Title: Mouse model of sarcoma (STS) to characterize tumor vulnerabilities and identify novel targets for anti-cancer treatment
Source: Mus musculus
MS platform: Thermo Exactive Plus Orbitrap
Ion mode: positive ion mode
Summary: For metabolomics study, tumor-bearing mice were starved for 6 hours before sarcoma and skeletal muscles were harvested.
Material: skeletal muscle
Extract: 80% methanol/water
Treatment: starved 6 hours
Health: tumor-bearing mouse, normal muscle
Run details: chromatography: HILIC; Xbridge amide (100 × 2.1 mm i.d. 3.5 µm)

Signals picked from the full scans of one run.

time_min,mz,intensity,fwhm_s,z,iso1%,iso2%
9.01,336.890,3.5e6,12,1,7,5
9.01,764.738,3.3e6,10,1,23,58
9.01,568.784,2.8e6,14,1,16,50
9.01,316.921,2.7e6,15,-,-,-
9.01,630.823,2.3e6,9,1,15,11
9.01,318.879,2.3e6,13,1,7,30
9.01,532.846,2.3e6,10,1,8,10
9.01,822.780,2.2e6,8,1,18,70
9.01,862.715,1.7e6,10,1,26,80
9.01,486.838,1.6e6,14,-,-,-
9.01,584.816,1.3e6,13,1,13,63
9.01,512.875,1.0e6,12,1,15,43
9.01,434.867,9.7e5,10,1,12,10
9.01,612.810,9.7e5,9,1,11,53
9.01,728.801,8.9e5,8,1,12,13
9.01,610.852,8.3e5,10,1,15,47
9.01,514.833,7.8e5,10,1,12,46
9.01,768.736,5.4e5,9,1,19,-
9.03,414.898,1.2e6,13,1,15,26
9.03,136.935,9.1e5,12,-,-,-
9.03,488.836,9.0e5,14,-,-,-
9.05,530.829,8.8e5,14,1,10,45
9.07,372.830,6.0e6,15,-,-,-
9.07,470.807,4.2e6,14,1,9,46
9.07,136.946,7.7e5,10,-,-,-
9.07,138.944,6.3e5,15,-,-,-
9.09,290.884,9.1e6,16,1,4,28
9.09,374.828,2.1e6,15,-,-,-
9.11,176.876,5.1e7,20,1,1,22
9.11,274.853,1.0e6,20,-,-,-
9.11,136.935,8.1e5,13,-,-,-
9.11,180.872,7.3e5,20,-,-,-
9.11,428.796,5.8e5,12,-,-,-
9.17,94.930,1.1e7,12,-,-,-
9.19,96.928,1.8e6,24,-,-,-
9.19,314.788,7.1e5,9,-,-,-
9.25,156.042,1.8e6,12,1,5,7
9.27,160.902,1.0e7,5,1,1,14
9.27,218.944,4.2e6,6,1,5,14
9.29,300.947,4.2e6,6,1,7,13
